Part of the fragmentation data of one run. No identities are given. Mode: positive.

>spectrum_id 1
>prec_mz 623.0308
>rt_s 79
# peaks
269.934; 46 | 287.949; 36 | 289.943; 51 | 331.954; 108 | 351.956; 59 | 353.959; 70 | 391.972; 37 | 393.971; 154 |
395.969; 52 | 413.976; 71 | 415.975; 109 | 416.961; 36 | 455.986; 130 | 457.983; 39 | 475.992; 134 | 477.989; 315 |
540.005; 770 | 541.011; 85 | 558.016; 187 | 623.033; 999

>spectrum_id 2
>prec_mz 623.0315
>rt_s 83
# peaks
287.947; 43 | 289.940; 56 | 292.924; 55 | 331.952; 72 | 333.952; 52 | 351.959; 62 | 393.971; 161 | 395.969; 44 |
411.979; 36 | 413.977; 98 | 415.973; 93 | 455.990; 139 | 457.984; 50 | 475.993; 120 | 477.989; 278 | 478.992; 45 |
540.006; 781 | 541.014; 88 | 558.017; 331 | 623.032; 999

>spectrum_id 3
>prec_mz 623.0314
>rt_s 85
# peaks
289.942; 47 | 329.963; 38 | 331.953; 104 | 351.960; 69 | 353.953; 40 | 393.971; 209 | 413.979; 125 | 415.970; 85 |
455.987; 140 | 475.995; 222 | 477.990; 267 | 540.006; 792 | 541.001; 57 | 558.015; 159 | 623.032; 999

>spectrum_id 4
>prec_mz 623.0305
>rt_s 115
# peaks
269.939; 40 | 287.946; 45 | 289.944; 56 | 290.929; 48 | 291.937; 47 | 329.962; 56 | 331.952; 100 | 351.960; 100 |
353.957; 52 | 373.964; 65 | 393.971; 168 | 413.975; 98 | 415.975; 94 | 455.990; 179 | 457.985; 74 | 475.995; 170 |
477.993; 327 | 478.993; 42 | 540.006; 821 | 541.007; 104 | 558.014; 327 | 623.033; 999

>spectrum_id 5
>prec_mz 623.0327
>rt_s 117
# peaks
245.934; 43 | 269.937; 45 | 289.948; 60 | 290.927; 43 | 291.938; 46 | 329.956; 56 | 331.953; 87 | 351.961; 60 |
353.953; 55 | 393.972; 202 | 413.978; 120 | 415.972; 151 | 455.989; 185 | 457.986; 66 | 475.997; 182 | 477.990; 320 |
540.006; 941 | 541.008; 81 | 558.014; 296 | 623.033; 999

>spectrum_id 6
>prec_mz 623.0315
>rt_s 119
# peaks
289.942; 37 | 290.004; 36 | 331.955; 81 | 351.964; 49 | 353.954; 40 | 354.940; 37 | 393.971; 163 | 395.963; 36 |
413.975; 108 | 415.971; 159 | 455.988; 153 | 457.981; 49 | 475.991; 169 | 477.990; 296 | 540.006; 763 | 541.007; 70 |
558.017; 288 | 623.032; 999

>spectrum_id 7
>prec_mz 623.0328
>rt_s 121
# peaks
287.948; 55 | 289.946; 54 | 290.927; 43 | 291.943; 45 | 331.953; 107 | 333.949; 67 | 351.961; 95 | 393.967; 163 |
413.973; 116 | 415.970; 82 | 455.987; 139 | 457.983; 62 | 475.996; 210 | 477.988; 293 | 540.005; 922 | 541.012; 101 |
558.015; 337 | 559.013; 61 | 623.030; 999

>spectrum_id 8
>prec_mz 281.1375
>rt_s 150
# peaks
92.049; 315 | 93.054; 67 | 95.059; 55 | 97.066; 45 | 108.044; 526 | 109.050; 45 | 122.071; 47 | 124.087; 999 |
125.069; 54 | 125.088; 77 | 156.010; 584 | 157.018; 83 | 157.044; 46 | 158.010; 68 | 186.033; 274 | 204.044; 549 |
205.047; 150 | 206.037; 56 | 208.096; 55 | 213.114; 249 | 223.092; 53 | 279.093; 149 | 281.134; 57

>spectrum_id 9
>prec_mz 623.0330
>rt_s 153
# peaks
289.943; 38 | 291.937; 39 | 292.925; 39 | 329.956; 42 | 331.955; 104 | 351.959; 45 | 393.970; 150 | 395.963; 41 |
411.977; 51 | 413.977; 126 | 415.974; 91 | 455.986; 179 | 457.986; 45 | 475.995; 145 | 477.988; 287 | 478.987; 41 |
540.004; 830 | 541.009; 109 | 558.018; 335 | 623.032; 999

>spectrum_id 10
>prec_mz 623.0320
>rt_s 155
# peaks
125.990; 41 | 269.940; 36 | 291.936; 66 | 331.954; 69 | 351.958; 57 | 354.944; 38 | 373.967; 45 | 391.979; 37 |
393.972; 130 | 413.977; 79 | 415.975; 105 | 455.989; 146 | 475.992; 193 | 477.991; 267 | 540.006; 709 | 541.006; 68 |
558.014; 275 | 559.022; 37 | 623.032; 999

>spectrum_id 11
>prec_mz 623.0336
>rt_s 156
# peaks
125.992; 36 | 287.945; 62 | 289.944; 47 | 290.929; 36 | 311.947; 42 | 331.949; 66 | 333.946; 42 | 351.962; 89 |
353.957; 83 | 373.957; 36 | 393.970; 139 | 413.975; 135 | 414.970; 37 | 415.975; 125 | 455.988; 145 | 457.984; 75 |
475.993; 160 | 477.989; 251 | 540.006; 831 | 541.007; 136 | 558.016; 241 | 623.031; 999

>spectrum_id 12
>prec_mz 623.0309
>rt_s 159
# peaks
331.952; 84 | 351.964; 37 | 393.971; 183 | 413.977; 123 | 415.973; 90 | 455.988; 149 | 457.984; 64 | 475.990; 170 |
477.990; 211 | 478.992; 53 | 540.006; 855 | 541.011; 138 | 558.017; 237 | 623.034; 999

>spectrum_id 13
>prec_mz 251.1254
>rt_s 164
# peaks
79.055; 76 | 98.063; 49 | 123.079; 88 | 153.056; 44 | 166.048; 542 | 179.106; 88 | 184.059; 999 | 185.065; 80 |
189.054; 71 | 193.082; 71 | 207.065; 247 | 208.095; 56 | 234.115; 52

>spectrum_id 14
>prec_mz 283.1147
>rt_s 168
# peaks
65.038; 64 | 92.049; 799 | 93.053; 38 | 97.062; 18 | 108.044; 999 | 109.050; 16 | 110.060; 47 | 120.052; 27 |
123.079; 20 | 123.117; 19 | 130.016; 142 | 156.011; 913 | 156.096; 15 | 157.014; 42 | 158.007; 26 | 163.112; 16 |
165.093; 17 | 191.963; 22 | 205.069; 16 | 223.092; 15 | 281.135; 21

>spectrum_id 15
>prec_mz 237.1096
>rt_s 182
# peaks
105.067; 49 | 107.084; 40 | 121.101; 31 | 123.080; 88 | 135.079; 29 | 137.094; 35 | 145.062; 34 | 149.055; 34 |
151.039; 162 | 163.076; 44 | 175.036; 29 | 176.045; 72 | 189.049; 33 | 191.070; 999 | 192.074; 120 | 193.052; 50 |
217.084; 97 | 235.094; 50

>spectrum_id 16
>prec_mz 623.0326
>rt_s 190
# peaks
289.943; 56 | 309.953; 61 | 331.957; 41 | 351.961; 91 | 393.969; 119 | 413.977; 110 | 415.971; 94 | 455.989; 167 |
475.994; 230 | 477.989; 305 | 478.983; 39 | 540.006; 800 | 541.009; 131 | 558.016; 250 | 559.027; 69 | 623.033; 999

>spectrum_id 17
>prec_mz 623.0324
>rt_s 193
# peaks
289.942; 41 | 309.128; 68 | 311.947; 43 | 331.956; 94 | 341.160; 42 | 351.958; 78 | 353.957; 55 | 373.963; 59 |
393.969; 156 | 413.971; 99 | 415.973; 63 | 416.961; 39 | 450.240; 97 | 451.238; 39 | 455.988; 183 | 475.996; 210 |
477.990; 309 | 478.995; 58 | 540.005; 988 | 541.010; 101 | 558.019; 286 | 602.024; 48 | 623.032; 999

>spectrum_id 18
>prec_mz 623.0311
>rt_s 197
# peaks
209.081; 47 | 289.940; 72 | 331.952; 119 | 351.959; 37 | 353.946; 49 | 393.969; 155 | 413.980; 130 | 415.974; 90 |
455.987; 133 | 457.985; 34 | 475.992; 185 | 477.990; 295 | 540.006; 727 | 541.001; 123 | 558.015; 289 | 559.009; 36 |
602.023; 34 | 623.031; 999

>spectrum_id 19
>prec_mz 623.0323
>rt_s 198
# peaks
125.989; 43 | 209.078; 44 | 269.935; 43 | 289.944; 44 | 291.939; 39 | 331.952; 94 | 351.961; 71 | 353.955; 37 |
373.964; 34 | 393.970; 177 | 413.974; 109 | 415.972; 105 | 455.989; 180 | 457.978; 43 | 475.991; 163 | 477.989; 265 |
540.005; 746 | 541.006; 77 | 558.016; 282 | 623.032; 999

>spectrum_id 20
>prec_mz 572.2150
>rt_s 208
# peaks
181.083; 70 | 197.075; 77 | 209.078; 149 | 254.081; 70 | 255.119; 75 | 265.136; 73 | 267.120; 67 | 289.072; 61 |
295.154; 64 | 300.085; 130 | 309.127; 61 | 311.147; 65 | 313.169; 62 | 334.096; 274 | 335.099; 96 | 341.113; 92 |
372.181; 77 | 397.107; 88 | 425.090; 115 | 426.095; 89 | 427.098; 109 | 442.112; 65 | 454.112; 220 | 455.120; 88 |
470.110; 484 | 471.112; 203 | 472.124; 999 | 473.126; 267 | 485.127; 65 | 523.188; 72 | 524.179; 88 | 525.192; 61 |
539.176; 101 | 540.184; 124 | 541.198; 447 | 542.207; 119

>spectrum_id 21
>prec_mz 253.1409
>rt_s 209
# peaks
95.088; 56 | 104.060; 43 | 109.098; 43 | 111.040; 69 | 121.028; 92 | 121.066; 71 | 123.079; 91 | 132.043; 404 |
135.082; 41 | 137.098; 74 | 139.075; 42 | 142.074; 42 | 144.094; 39 | 146.024; 108 | 149.098; 53 | 152.060; 87 |
153.070; 204 | 165.062; 40 | 167.079; 45 | 178.062; 37 | 179.105; 49 | 180.081; 594 | 181.066; 356 | 182.068; 78 |
190.065; 70 | 193.085; 65 | 195.099; 41 | 198.091; 204 | 208.077; 999 | 209.076; 146 | 210.081; 56 | 218.068; 38 |
225.077; 48 | 226.088; 41 | 236.070; 325 | 251.125; 50

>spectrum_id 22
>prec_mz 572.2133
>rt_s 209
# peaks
181.082; 61 | 207.097; 75 | 282.050; 58 | 300.064; 83 | 300.085; 76 | 301.067; 53 | 301.092; 82 | 341.115; 46 |
366.088; 52 | 381.097; 86 | 400.104; 58 | 401.121; 54 | 409.092; 231 | 410.097; 79 | 425.085; 115 | 426.114; 91 |
427.104; 163 | 428.110; 93 | 444.133; 55 | 454.115; 707 | 455.114; 188 | 456.124; 98 | 470.112; 196 | 471.119; 56 |
472.125; 999 | 473.131; 326 | 474.132; 69 | 506.179; 94 | 508.160; 56 | 523.179; 40 | 524.184; 57 | 526.162; 60 |
539.185; 121 | 541.194; 379 | 542.201; 69 | 543.214; 42

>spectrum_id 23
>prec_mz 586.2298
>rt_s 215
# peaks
282.051; 44 | 300.064; 43 | 300.084; 47 | 324.073; 82 | 342.082; 58 | 436.105; 60 | 437.110; 93 | 453.114; 50 |
455.123; 57 | 468.131; 914 | 469.133; 268 | 470.134; 132 | 478.191; 41 | 484.126; 179 | 485.128; 95 | 486.141; 999 |
487.146; 305 | 488.149; 74 | 494.183; 153 | 496.197; 82 | 506.182; 237 | 507.185; 61 | 512.195; 229 | 513.197; 74 |
522.177; 96 | 523.182; 82 | 524.192; 384 | 525.195; 116 | 537.198; 63 | 540.188; 108 | 553.197; 57 | 554.199; 37 |
555.212; 596 | 556.216; 190 | 557.216; 51 | 586.230; 52

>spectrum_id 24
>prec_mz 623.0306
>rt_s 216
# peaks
137.055; 45 | 209.078; 52 | 237.109; 41 | 248.981; 49 | 267.115; 39 | 269.938; 51 | 307.151; 86 | 309.165; 41 |
323.146; 63 | 329.959; 39 | 331.954; 61 | 333.951; 49 | 351.959; 84 | 353.955; 68 | 393.976; 157 | 413.979; 135 |
415.972; 83 | 455.992; 139 | 475.991; 209 | 477.989; 383 | 496.002; 48 | 540.006; 813 | 541.007; 104 | 558.016; 334 |
559.018; 71 | 602.023; 38 | 623.031; 999

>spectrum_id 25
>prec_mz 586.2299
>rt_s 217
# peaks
209.078; 78 | 214.120; 44 | 282.051; 67 | 300.059; 42 | 300.083; 71 | 324.071; 78 | 436.099; 48 | 437.106; 94 |
438.122; 53 | 453.111; 71 | 454.115; 58 | 455.124; 42 | 468.130; 999 | 469.134; 278 | 470.131; 96 | 484.125; 351 |
485.131; 162 | 486.141; 892 | 487.146; 250 | 488.145; 49 | 494.183; 132 | 496.195; 53 | 506.181; 214 | 507.182; 92 |
510.181; 49 | 512.193; 232 | 513.199; 82 | 522.179; 135 | 523.186; 102 | 524.195; 329 | 525.196; 107 | 540.190; 108 |
553.198; 121 | 554.204; 54 | 555.212; 376 | 556.216; 129

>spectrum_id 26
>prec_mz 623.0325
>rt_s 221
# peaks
97.066; 39 | 111.081; 37 | 123.040; 50 | 137.057; 74 | 197.079; 41 | 208.964; 44 | 245.935; 38 | 267.939; 39 |
269.934; 38 | 289.945; 56 | 331.953; 101 | 351.180; 40 | 351.960; 43 | 353.959; 44 | 393.969; 167 | 411.978; 54 |
413.976; 110 | 415.974; 123 | 455.985; 159 | 457.980; 58 | 475.997; 141 | 476.996; 37 | 477.990; 225 | 478.984; 47 |
540.006; 769 | 541.007; 119 | 558.016; 233 | 559.023; 60 | 602.031; 48 | 623.032; 999

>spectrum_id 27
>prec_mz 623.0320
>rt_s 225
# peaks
137.057; 38 | 209.078; 42 | 269.937; 35 | 291.938; 58 | 323.146; 66 | 327.143; 51 | 329.958; 46 | 331.956; 72 |
351.959; 54 | 352.941; 42 | 353.953; 36 | 393.970; 136 | 413.974; 88 | 415.967; 109 | 455.989; 179 | 475.992; 174 |
477.993; 288 | 494.002; 39 | 540.006; 738 | 541.008; 82 | 558.015; 261 | 559.021; 50 | 623.034; 999

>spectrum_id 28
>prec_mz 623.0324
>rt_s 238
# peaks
123.079; 47 | 137.057; 60 | 183.064; 47 | 193.084; 37 | 197.076; 49 | 209.078; 47 | 237.111; 40 | 248.974; 38 |
269.938; 35 | 289.943; 47 | 295.155; 35 | 329.954; 42 | 331.953; 92 | 333.944; 72 | 351.960; 95 | 352.935; 41 |
353.956; 55 | 393.970; 131 | 413.978; 94 | 415.971; 137 | 455.984; 158 | 475.990; 133 | 477.987; 333 | 479.001; 49 |
494.007; 39 | 540.006; 720 | 541.006; 81 | 558.018; 221 | 623.033; 999

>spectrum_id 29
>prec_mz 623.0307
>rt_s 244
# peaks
123.040; 81 | 123.081; 44 | 137.058; 45 | 153.094; 40 | 179.066; 48 | 195.100; 51 | 235.127; 51 | 237.107; 46 |
247.934; 52 | 271.118; 51 | 274.273; 63 | 279.122; 38 | 290.930; 41 | 291.945; 39 | 331.955; 87 | 339.177; 54 |
351.965; 49 | 353.959; 65 | 373.962; 61 | 391.970; 39 | 393.974; 168 | 395.966; 44 | 413.974; 107 | 415.970; 120 |
455.987; 144 | 457.988; 80 | 475.997; 172 | 476.988; 50 | 477.990; 230 | 478.989; 50 | 493.997; 38 | 540.007; 927 |
541.013; 68 | 558.017; 322 | 623.030; 999

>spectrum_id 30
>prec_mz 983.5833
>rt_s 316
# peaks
97.064; 53 | 113.060; 41 | 123.079; 49 | 169.084; 51 | 211.095; 41 | 281.135; 42 | 282.181; 203 | 346.177; 42 |
355.199; 180 | 367.233; 156 | 391.207; 43 | 408.220; 48 | 412.250; 42 | 440.251; 282 | 441.254; 50 | 445.241; 65 |
495.294; 102 | 497.309; 50 | 525.302; 429 | 526.307; 133 | 537.335; 52 | 623.354; 76 | 738.416; 354 | 739.419; 167 |
740.413; 64 | 750.460; 61 | 757.443; 41 | 774.451; 999 | 775.454; 376 | 776.464; 83 | 851.492; 142 | 852.493; 58 |
898.451; 52 | 936.551; 331 | 937.553; 160 | 938.550; 85

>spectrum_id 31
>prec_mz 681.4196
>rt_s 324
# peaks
121.062; 50 | 123.078; 115 | 137.058; 61 | 139.035; 43 | 153.054; 44 | 181.084; 85 | 193.082; 72 | 195.100; 53 |
197.077; 64 | 209.078; 92 | 211.091; 48 | 221.116; 51 | 223.090; 43 | 251.124; 59 | 253.107; 46 | 255.119; 87 |
267.120; 119 | 283.118; 47 | 291.123; 50 | 307.150; 43 | 309.127; 43 | 325.163; 46 | 335.218; 45 | 337.162; 57 |
339.144; 52 | 341.160; 87 | 343.172; 52 | 351.176; 44 | 353.160; 64 | 377.189; 66 | 377.265; 64 | 437.185; 44 |
535.361; 68 | 553.362; 88 | 679.418; 51 | 681.420; 999

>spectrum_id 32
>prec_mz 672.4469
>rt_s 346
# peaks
107.086; 245 | 123.040; 999 | 123.082; 257 | 137.057; 768 | 139.073; 230 | 153.091; 285 | 163.071; 218 | 164.081; 226 |
179.106; 235 | 181.084; 619 | 183.064; 278 | 193.085; 278 | 195.099; 596 | 196.136; 446 | 197.077; 422 | 209.080; 415 |
214.143; 368 | 221.114; 592 | 223.094; 276 | 237.109; 393 | 251.123; 324 | 255.123; 752 | 267.116; 334 | 279.121; 312 |
293.170; 347 | 295.156; 353 | 307.150; 222 | 311.144; 712 | 313.161; 391 | 314.191; 257 | 329.156; 281 | 337.161; 353 |
341.154; 517 | 353.163; 293 | 367.171; 285 | 369.185; 341

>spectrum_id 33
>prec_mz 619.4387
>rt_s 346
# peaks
109.066; 33 | 121.063; 41 | 123.041; 60 | 123.081; 52 | 127.074; 39 | 137.056; 57 | 165.087; 37 | 169.049; 33 |
181.082; 44 | 195.099; 37 | 197.078; 73 | 209.075; 66 | 251.126; 33 | 255.123; 35 | 267.118; 58 | 269.094; 39 |
329.159; 44 | 331.958; 39 | 345.157; 35 | 351.965; 41 | 373.967; 33 | 388.242; 44 | 391.208; 37 | 393.963; 77 |
413.980; 41 | 415.969; 90 | 419.308; 36 | 455.988; 72 | 475.995; 100 | 477.989; 124 | 540.006; 433 | 541.023; 41 |
558.019; 133 | 617.356; 48 | 617.433; 41 | 619.439; 999

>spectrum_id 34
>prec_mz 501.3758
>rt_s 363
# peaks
95.084; 32 | 99.043; 25 | 111.079; 16 | 121.062; 31 | 123.041; 135 | 123.080; 50 | 125.019; 19 | 137.055; 28 |
137.094; 21 | 139.072; 19 | 164.079; 20 | 165.087; 17 | 177.090; 31 | 179.067; 47 | 179.102; 19 | 181.082; 75 |
183.062; 25 | 195.100; 32 | 197.079; 27 | 207.102; 27 | 209.079; 53 | 221.115; 31 | 223.093; 45 | 237.109; 31 |
251.123; 28 | 254.143; 17 | 255.118; 80 | 269.138; 22 | 271.117; 21 | 279.121; 18 | 295.151; 29 | 311.146; 22 |
313.164; 21 | 369.191; 25 | 499.246; 32 | 501.376; 999

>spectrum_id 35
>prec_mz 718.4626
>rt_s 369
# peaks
123.041; 29 | 123.080; 10 | 137.060; 14 | 179.102; 9 | 181.083; 18 | 183.064; 12 | 195.104; 14 | 197.079; 18 |
209.078; 27 | 211.092; 8 | 223.091; 11 | 237.108; 15 | 251.129; 11 | 255.120; 14 | 267.118; 7 | 279.121; 13 |
295.151; 9 | 307.153; 13 | 323.144; 9 | 325.158; 8 | 329.155; 7 | 341.157; 9 | 349.161; 8 | 364.213; 15 |
369.191; 10 | 371.174; 7 | 385.184; 15 | 397.178; 10 | 399.199; 8 | 403.192; 13 | 415.196; 8 | 591.363; 25 |
592.369; 8 | 715.357; 8 | 715.465; 10 | 718.463; 999

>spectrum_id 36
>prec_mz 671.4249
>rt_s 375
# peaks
123.041; 47 | 137.057; 25 | 151.073; 25 | 179.068; 13 | 179.104; 13 | 181.082; 29 | 195.100; 15 | 197.077; 27 |
209.078; 21 | 211.098; 13 | 223.094; 15 | 237.110; 18 | 253.102; 14 | 253.139; 13 | 255.121; 17 | 267.122; 16 |
309.129; 16 | 313.160; 12 | 323.146; 16 | 325.165; 13 | 329.159; 27 | 341.158; 18 | 353.159; 19 | 357.151; 14 |
360.215; 409 | 361.215; 89 | 367.174; 15 | 369.188; 14 | 381.194; 15 | 385.181; 13 | 407.241; 387 | 408.243; 90 |
409.248; 14 | 615.364; 49 | 616.366; 16 | 671.424; 999

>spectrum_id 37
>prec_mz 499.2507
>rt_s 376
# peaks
121.062; 322 | 123.040; 999 | 123.080; 161 | 137.057; 308 | 149.059; 190 | 151.075; 149 | 165.051; 301 | 177.089; 158 |
179.065; 148 | 179.104; 192 | 181.083; 708 | 183.061; 160 | 193.085; 274 | 195.098; 350 | 197.079; 320 | 209.080; 395 |
221.042; 183 | 221.111; 210 | 223.094; 196 | 235.129; 191 | 237.110; 588 | 239.055; 357 | 239.125; 177 | 251.127; 173 |
253.105; 169 | 253.139; 272 | 255.121; 369 | 267.121; 295 | 293.135; 179 | 295.152; 278 | 297.131; 135 | 307.150; 169 |
309.169; 174 | 311.143; 173 | 497.278; 147 | 499.254; 131

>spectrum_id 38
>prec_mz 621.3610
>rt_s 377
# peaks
123.041; 19 | 123.079; 11 | 137.058; 18 | 181.085; 20 | 195.100; 9 | 209.078; 12 | 237.116; 9 | 249.113; 9 |
279.128; 9 | 283.115; 10 | 307.152; 12 | 311.149; 9 | 313.164; 9 | 329.154; 14 | 330.159; 10 | 331.954; 11 |
339.138; 9 | 351.176; 11 | 393.970; 24 | 413.971; 13 | 415.976; 14 | 455.988; 10 | 475.990; 16 | 477.989; 24 |
519.294; 36 | 520.299; 16 | 521.312; 61 | 522.310; 24 | 540.004; 73 | 558.017; 26 | 565.299; 31 | 618.361; 9 |
618.479; 18 | 619.347; 14 | 619.440; 27 | 621.362; 999

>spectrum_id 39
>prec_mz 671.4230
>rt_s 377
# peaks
123.041; 110 | 137.057; 106 | 151.074; 45 | 181.082; 87 | 193.084; 46 | 195.100; 56 | 197.078; 61 | 209.077; 55 |
235.128; 35 | 251.129; 33 | 253.105; 35 | 255.118; 49 | 267.121; 35 | 279.157; 34 | 283.117; 31 | 293.131; 44 |
297.132; 31 | 311.146; 60 | 313.160; 32 | 329.157; 44 | 353.160; 46 | 353.199; 36 | 360.213; 757 | 361.217; 180 |
365.186; 31 | 369.189; 35 | 376.196; 57 | 385.185; 33 | 397.179; 33 | 407.240; 763 | 408.245; 236 | 449.269; 47 |
450.267; 75 | 604.380; 54 | 669.336; 31 | 671.425; 999

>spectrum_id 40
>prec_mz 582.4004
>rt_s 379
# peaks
123.042; 189 | 137.057; 74 | 169.048; 140 | 179.033; 331 | 181.085; 99 | 195.097; 70 | 197.077; 84 | 202.122; 151 |
203.107; 97 | 204.137; 258 | 220.133; 71 | 230.117; 999 | 231.119; 157 | 232.132; 767 | 233.134; 120 | 237.111; 99 |
248.127; 169 | 258.114; 142 | 260.090; 97 | 260.130; 70 | 267.117; 86 | 274.107; 126 | 276.124; 561 | 277.124; 87 |
279.121; 66 | 294.134; 257 | 295.151; 92 | 302.103; 413 | 303.109; 75 | 304.118; 282 | 322.127; 479 | 323.140; 115 |
325.163; 65 | 332.184; 82 | 341.156; 72 | 376.174; 95

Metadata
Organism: Alternaria sorghi
Acquired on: impact HD
Preparation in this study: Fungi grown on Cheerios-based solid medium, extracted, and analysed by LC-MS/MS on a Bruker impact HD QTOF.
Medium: Cheerios-based medium
Material: fungal culture extract
Study: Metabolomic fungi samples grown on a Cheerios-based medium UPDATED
